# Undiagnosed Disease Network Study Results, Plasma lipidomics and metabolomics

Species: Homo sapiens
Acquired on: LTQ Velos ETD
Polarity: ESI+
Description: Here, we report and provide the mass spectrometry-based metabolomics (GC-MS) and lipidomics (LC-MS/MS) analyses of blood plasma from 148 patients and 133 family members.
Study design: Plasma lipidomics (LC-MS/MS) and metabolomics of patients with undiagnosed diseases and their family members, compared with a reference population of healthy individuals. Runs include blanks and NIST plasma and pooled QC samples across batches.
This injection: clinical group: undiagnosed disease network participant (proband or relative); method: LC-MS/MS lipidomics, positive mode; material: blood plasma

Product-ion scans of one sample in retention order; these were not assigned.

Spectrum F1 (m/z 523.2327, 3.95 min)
465.1721 <100> / 505.2337 <24> / 487.2934 <22> / 504.4487 <18> / 463.1639 <18> / 505.8767 <17> / 279.0534 <10> / 479.2073 <8> / 481.4915 <8> / 365.2265 <7>

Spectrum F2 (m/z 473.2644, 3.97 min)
455.2778 <100> / 437.3589 <46> / 431.9416 <23> / 415.0742 <12> / 413.2207 <11> / 417.2534 <11> / 198.9702 <10> / 456.2752 <9> / 419.3650 <8> / 409.2762 <8>

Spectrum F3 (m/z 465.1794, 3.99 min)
433.1553 <100> / 409.1032 <82> / 387.1770 <67> / 331.1399 <5> / 447.3211 <5> / 377.0661 <4> / 369.2597 <1>

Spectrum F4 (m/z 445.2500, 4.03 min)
405.7909 <100> / 356.9008 <67> / 445.2436 <61> / 415.7861 <51> / 179.0355 <21> / 316.8571 <18> / 326.8532 <9> / 138.9931 <8> / 421.7702 <7> / 300.1455 <7>

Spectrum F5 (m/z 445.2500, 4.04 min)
427.3529 <100> / 429.0206 <81> / 409.3330 <33> / 436.7188 <29> / 343.3804 <10> / 417.9515 <10> / 391.8789 <9> / 357.0555 <9> / 426.4359 <9> / 385.2468 <8>

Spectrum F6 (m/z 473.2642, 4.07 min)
409.1741 <100> / 449.8506 <62> / 357.1462 <30> / 119.0849 <23> / 185.9632 <23> / 275.3199 <22> / 314.6816 <21> / 172.9881 <21> / 165.0542 <20>

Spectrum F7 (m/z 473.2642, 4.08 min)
455.4501 <100> / 454.7843 <48> / 437.2941 <38> / 409.3255 <33> / 415.0543 <29> / 431.8318 <26> / 417.2605 <25> / 357.1628 <21> / 351.7756 <15> / 456.3966 <15>

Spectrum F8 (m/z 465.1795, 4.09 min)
409.0822 <100> / 433.1028 <97> / 387.1682 <60> / 331.1074 <5> / 447.2768 <3> / 377.1297 <3> / 386.3427 <2> / 407.9538 <2> / 369.2394 <1>

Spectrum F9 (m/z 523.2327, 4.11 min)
465.2413 <100> / 505.3731 <22> / 504.5186 <14> / 481.9884 <9> / 463.2645 <6> / 479.2814 <6> / 485.2421 <5> / 477.3488 <5> / 425.4364 <5> / 437.8326 <5>

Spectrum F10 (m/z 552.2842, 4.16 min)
465.1230 <100> / 534.4503 <20> / 533.4993 <14> / 494.2732 <14> / 327.2229 <13> / 525.0729 <12> / 283.2406 <9> / 239.2271 <9> / 516.9182 <7> / 493.1148 <6>

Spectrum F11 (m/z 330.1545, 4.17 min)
207.1302 <100> / 313.1500 <35> / 268.2716 <29> / 186.0725 <26> / 312.3175 <18> / 302.9244 <12> / 145.1348 <10> / 311.2747 <9> / 258.1444 <8> / 270.2349 <8>

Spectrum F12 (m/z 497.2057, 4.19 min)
419.1396 <100> / 465.0994 <49> / 401.1553 <42> / 479.1124 <27> / 447.0750 <21> / 196.9924 <14> / 441.0559 <8> / 440.0753 <6> / 418.2784 <4> / 301.0638 <3>

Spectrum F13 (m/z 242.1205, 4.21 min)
224.2661 <100> / 181.7850 <73> / 225.0811 <60> / 210.0500 <56> / 200.8825 <50> / 168.8934 <31> / 200.1726 <22> / 223.1672 <20> / 211.1021 <19> / 196.2356 <18>

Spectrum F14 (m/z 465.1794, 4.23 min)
433.0621 <100> / 409.0377 <82> / 387.0938 <68> / 331.0532 <5> / 377.0443 <3> / 408.1822 <3> / 447.2801 <2> / 369.2024 <1>

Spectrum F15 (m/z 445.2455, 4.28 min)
405.7911 <100> / 356.9008 <79> / 445.2438 <59> / 415.7858 <49> / 316.8578 <46> / 326.8537 <26> / 179.0350 <23> / 138.9929 <12> / 300.1462 <11> / 267.9670 <11>

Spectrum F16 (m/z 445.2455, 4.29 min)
427.3687 <100> / 429.0439 <99> / 417.2954 <25> / 426.3639 <16> / 385.4200 <15> / 401.0599 <15> / 419.1299 <14> / 355.2557 <12> / 329.3944 <12> / 371.1293 <10>

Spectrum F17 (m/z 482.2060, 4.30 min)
409.1179 <100> / 339.2513 <46> / 465.1758 <44> / 245.0928 <27> / 238.9138 <20> / 261.1406 <16> / 254.2348 <16> / 110.0497 <16> / 98.0761 <16> / 255.7411 <15>

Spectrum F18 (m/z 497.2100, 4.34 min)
245.0938 <100> / 401.2089 <57> / 197.0574 <53> / 301.1563 <39> / 189.0312 <20> / 97.0047 <19> / 419.2196 <17> / 241.0627 <14> / 447.1695 <13> / 440.1317 <12>

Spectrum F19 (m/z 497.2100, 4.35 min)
419.1840 <100> / 465.1272 <52> / 401.1911 <46> / 479.1847 <26> / 447.1224 <22> / 440.1172 <16> / 197.0045 <13> / 441.1172 <10> / 439.1383 <3> / 301.2138 <3>

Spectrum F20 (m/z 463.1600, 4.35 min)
407.1020 <100> / 463.1644 <30> / 351.0393 <20> / 275.0080 <14> / 147.1169 <1> / 177.0311 <1>

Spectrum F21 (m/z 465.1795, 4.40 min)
433.0434 <100> / 387.1001 <65> / 409.0500 <48> / 331.0483 <5> / 376.9853 <3> / 408.1993 <2>

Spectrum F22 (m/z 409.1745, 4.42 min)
377.0045 <100> / 331.1200 <66> / 391.1572 <28> / 353.0063 <25> / 245.1305 <16> / 352.0477 <15> / 351.1412 <8> / 390.2308 <7> / 349.2989 <6> / 165.0413 <5>

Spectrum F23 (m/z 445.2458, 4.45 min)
427.3256 <100> / 429.1501 <99> / 428.3877 <47> / 436.7541 <28> / 295.1980 <25> / 218.9813 <24> / 357.0757 <20> / 206.9478 <20> / 374.3637 <18> / 391.4153 <16>

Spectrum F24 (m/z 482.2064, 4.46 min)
339.2475 <100> / 433.1487 <78> / 465.1772 <61> / 339.7108 <60> / 394.1295 <60> / 192.8171 <57> / 249.9685 <57> / 195.1424 <53> / 255.1370 <53> / 100.0443 <46>

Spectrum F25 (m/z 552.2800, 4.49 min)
465.0716 <100> / 409.3626 <13> / 534.5842 <12> / 495.1980 <12> / 320.2799 <7> / 525.0559 <6> / 378.2657 <5> / 517.0512 <5> / 433.3646 <5> / 276.1784 <4>

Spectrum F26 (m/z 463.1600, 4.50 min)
407.1019 <100> / 463.1641 <44> / 351.0392 <16> / 275.0079 <12> / 147.1167 <1> / 177.0314 <1>

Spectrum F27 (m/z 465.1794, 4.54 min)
433.1006 <100> / 409.0588 <73> / 387.1511 <58> / 331.0721 <4> / 447.2669 <3> / 377.1205 <2> / 408.1914 <2> / 369.1563 <1>

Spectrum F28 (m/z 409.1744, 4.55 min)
391.2438 <100> / 353.0416 <27> / 377.1484 <26> / 390.1757 <20> / 331.1703 <17> / 349.1933 <17> / 245.0644 <16> / 367.3629 <16> / 366.2456 <12> / 233.0961 <8>

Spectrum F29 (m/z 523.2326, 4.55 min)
356.9214 <100> / 433.1556 <38> / 338.9076 <33> / 354.9231 <31> / 383.6894 <24> / 107.0477 <21> / 453.1876 <20> / 364.1332 <20> / 134.8878 <20> / 182.9594 <20>

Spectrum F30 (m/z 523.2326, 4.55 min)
465.2498 <100> / 505.3958 <16> / 504.7315 <10> / 485.0763 <9> / 123.1389 <9> / 505.9975 <8> / 463.7103 <7> / 487.1093 <6> / 493.0246 <6> / 511.9178 <4>

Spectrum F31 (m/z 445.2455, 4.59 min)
429.1788 <100> / 428.4332 <49> / 427.3056 <47> / 388.3559 <34> / 125.0753 <29> / 409.4366 <24> / 403.8454 <23> / 375.1834 <20> / 436.8591 <20> / 241.2003 <16>

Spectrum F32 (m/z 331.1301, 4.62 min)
275.1852 <100> / 174.9642 <62> / 231.0566 <42> / 227.1422 <8> / 180.9662 <5> / 301.1540 <4> / 101.0876 <4> / 313.1476 <4> / 207.1271 <2> / 175.8004 <2>

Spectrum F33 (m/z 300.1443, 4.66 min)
283.2884 <100> / 282.1366 <62> / 168.1325 <21> / 240.2328 <19> / 137.0214 <19> / 198.1859 <16> / 241.1102 <12> / 234.8008 <12> / 90.0839 <10> / 272.8478 <9>

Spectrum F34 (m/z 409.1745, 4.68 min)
391.3309 <100> / 349.2883 <49> / 351.1552 <31> / 390.4279 <25> / 331.1897 <24> / 373.1668 <23> / 377.0484 <22> / 309.0408 <17> / 367.9319 <16> / 392.2119 <15>

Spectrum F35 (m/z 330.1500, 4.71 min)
207.0399 <100> / 275.0311 <57> / 186.0504 <30> / 231.0485 <28> / 175.0422 <27> / 268.1471 <24> / 272.0944 <13> / 302.8045 <12> / 270.1569 <11> / 145.0124 <10>

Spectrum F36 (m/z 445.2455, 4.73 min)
429.0623 <100> / 427.2623 <50> / 418.7451 <26> / 351.3312 <22> / 387.3035 <18> / 385.4477 <15> / 428.2535 <14> / 269.2381 <12> / 409.3177 <11> / 325.2164 <9>

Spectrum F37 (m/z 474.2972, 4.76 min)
457.2888 <100> / 456.4201 <99> / 387.1781 <63> / 439.2855 <53> / 414.6986 <51> / 455.4767 <34> / 437.4777 <33> / 438.4596 <30> / 359.2000 <27> / 389.1669 <27>

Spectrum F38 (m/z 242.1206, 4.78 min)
225.1881 <100> / 224.1971 <92> / 182.1504 <84> / 200.9687 <26> / 214.0163 <22> / 206.2582 <19> / 109.0576 <18> / 123.0946 <15> / 166.1634 <11> / 199.1937 <10>

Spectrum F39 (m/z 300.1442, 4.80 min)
282.0399 <100> / 283.1304 <59> / 160.1988 <14> / 283.7641 <14> / 241.9885 <12> / 272.2196 <11> / 268.2485 <10> / 195.9029 <10> / 241.0749 <9> / 254.2515 <9>

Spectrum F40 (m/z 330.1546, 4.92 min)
207.0374 <100> / 268.2114 <38> / 186.0158 <33> / 312.3703 <24> / 313.2882 <18> / 269.3186 <13> / 302.8438 <11> / 295.3190 <10> / 144.9852 <9> / 258.1531 <8>

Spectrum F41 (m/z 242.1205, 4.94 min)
224.1751 <100> / 182.0671 <97> / 225.1334 <60> / 207.2231 <49> / 183.1869 <27> / 196.1692 <22> / 152.9910 <22> / 199.9841 <18> / 200.9160 <17> / 165.1598 <15>

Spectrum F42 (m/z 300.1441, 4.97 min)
283.0733 <100> / 282.1231 <53> / 205.1509 <20> / 254.1531 <13> / 244.1617 <12> / 264.8450 <12> / 240.0301 <12> / 193.0829 <11> / 259.0509 <10> / 216.0967 <7>

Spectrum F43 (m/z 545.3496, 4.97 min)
96.0805 <100> / 227.9250 <40> / 277.9523 <35> / 97.0838 <34> / 405.7909 <15> / 138.9927 <14> / 237.9241 <12> / 494.7256 <11> / 189.0190 <11> / 455.8191 <9>

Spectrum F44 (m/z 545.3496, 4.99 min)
527.2641 <100> / 517.8569 <33> / 485.1489 <29> / 528.3988 <21> / 486.1280 <18> / 387.2187 <14> / 509.2650 <14> / 487.0786 <12> / 389.0187 <12> / 450.3435 <12>

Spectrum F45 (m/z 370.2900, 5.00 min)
311.1709 <100> / 209.1184 <22> / 85.0003 <18> / 191.1014 <15> / 227.1134 <5> / 241.1567 <4> / 255.0905 <3> / 135.0069 <3> / 156.9684 <3> / 121.0336 <3>

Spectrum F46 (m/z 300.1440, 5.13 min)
282.0107 <100> / 283.0448 <83> / 149.0850 <19> / 290.9284 <13> / 136.0827 <12> / 272.2223 <11> / 97.0590 <10> / 240.2117 <10> / 214.9194 <8> / 90.0952 <8>

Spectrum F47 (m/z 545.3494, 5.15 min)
527.4033 <100> / 526.7373 <84> / 517.6195 <74> / 513.4199 <62> / 277.9413 <55> / 485.1220 <54> / 487.1002 <52> / 518.6237 <37> / 528.3392 <31> / 509.2877 <29>

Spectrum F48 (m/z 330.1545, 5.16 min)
207.0458 <100> / 268.2577 <49> / 186.0540 <25> / 313.0575 <21> / 269.3210 <17> / 312.2407 <14> / 272.1646 <12> / 145.0358 <9> / 302.8881 <7> / 270.1666 <6>

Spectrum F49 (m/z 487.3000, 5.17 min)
375.1719 <100> / 431.2341 <30> / 320.8543 <23> / 330.8500 <12> / 318.8560 <11> / 319.1089 <10> / 328.8519 <5> / 447.8526 <4> / 396.9645 <3> / 319.8590 <3>

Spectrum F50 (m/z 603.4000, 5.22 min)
287.2369 <100> / 269.2263 <61> / 155.0103 <48> / 361.2741 <41> / 441.2419 <26> / 317.0635 <19> / 203.1797 <16> / 259.2423 <11> / 189.1638 <10> / 320.8516 <7>

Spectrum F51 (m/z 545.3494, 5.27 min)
485.0658 <100> / 509.1975 <77> / 527.5094 <71> / 526.8480 <47> / 528.4197 <38> / 517.6139 <33> / 207.1648 <31> / 499.2570 <30> / 422.7140 <29> / 115.0943 <28>

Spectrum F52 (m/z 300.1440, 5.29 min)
282.1685 <100> / 283.1101 <100> / 259.0741 <29> / 247.2680 <25> / 242.1177 <18> / 258.0500 <18> / 265.2221 <14> / 154.1421 <13> / 268.1511 <10> / 253.2711 <10>

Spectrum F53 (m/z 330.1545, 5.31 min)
207.0699 <100> / 268.3148 <46> / 313.2624 <36> / 185.9785 <36> / 269.3007 <21> / 302.9051 <16> / 258.2609 <16> / 312.2370 <16> / 145.1020 <12> / 311.2543 <10>

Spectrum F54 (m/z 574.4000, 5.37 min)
407.7888 <100> / 417.7845 <50> / 485.8959 <23> / 534.7870 <13> / 389.7762 <12> / 306.0329 <12> / 516.7749 <10> / 405.7896 <10> / 318.8566 <9> / 483.8976 <7>

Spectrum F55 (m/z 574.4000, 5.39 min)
556.4347 <100> / 557.2464 <89> / 555.7148 <56> / 547.0995 <36> / 539.3364 <35> / 489.2486 <26> / 531.1187 <22> / 514.1188 <22> / 565.2611 <22> / 472.9834 <20>

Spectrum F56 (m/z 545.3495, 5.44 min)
527.3028 <100> / 528.2564 <72> / 509.2419 <68> / 517.9459 <64> / 541.2025 <56> / 278.1399 <50> / 485.1630 <48> / 518.7730 <33> / 487.0139 <32> / 316.8652 <26>

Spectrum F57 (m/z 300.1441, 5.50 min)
283.1686 <100> / 282.2676 <38> / 265.2106 <23> / 291.0065 <18> / 101.0987 <10> / 258.8738 <10> / 240.0702 <10> / 209.0648 <8> / 243.2578 <8> / 247.2610 <8>

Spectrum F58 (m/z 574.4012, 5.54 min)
407.7889 <100> / 417.7841 <50> / 318.8570 <25> / 485.9009 <19> / 389.7764 <15> / 138.9930 <11> / 306.0366 <10> / 357.1504 <9> / 483.9006 <9> / 534.7926 <9>

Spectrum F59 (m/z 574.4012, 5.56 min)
556.3698 <100> / 455.1823 <85> / 557.1815 <58> / 487.1506 <49> / 516.1661 <48> / 555.3840 <46> / 538.2208 <44> / 539.2230 <37> / 542.1344 <33> / 511.1986 <33>

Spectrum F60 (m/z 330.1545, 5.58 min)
207.1657 <100> / 268.2485 <57> / 185.9286 <28> / 302.7260 <19> / 313.0411 <15> / 312.1707 <13> / 272.1717 <13> / 145.1059 <10> / 311.3001 <10> / 269.2354 <9>
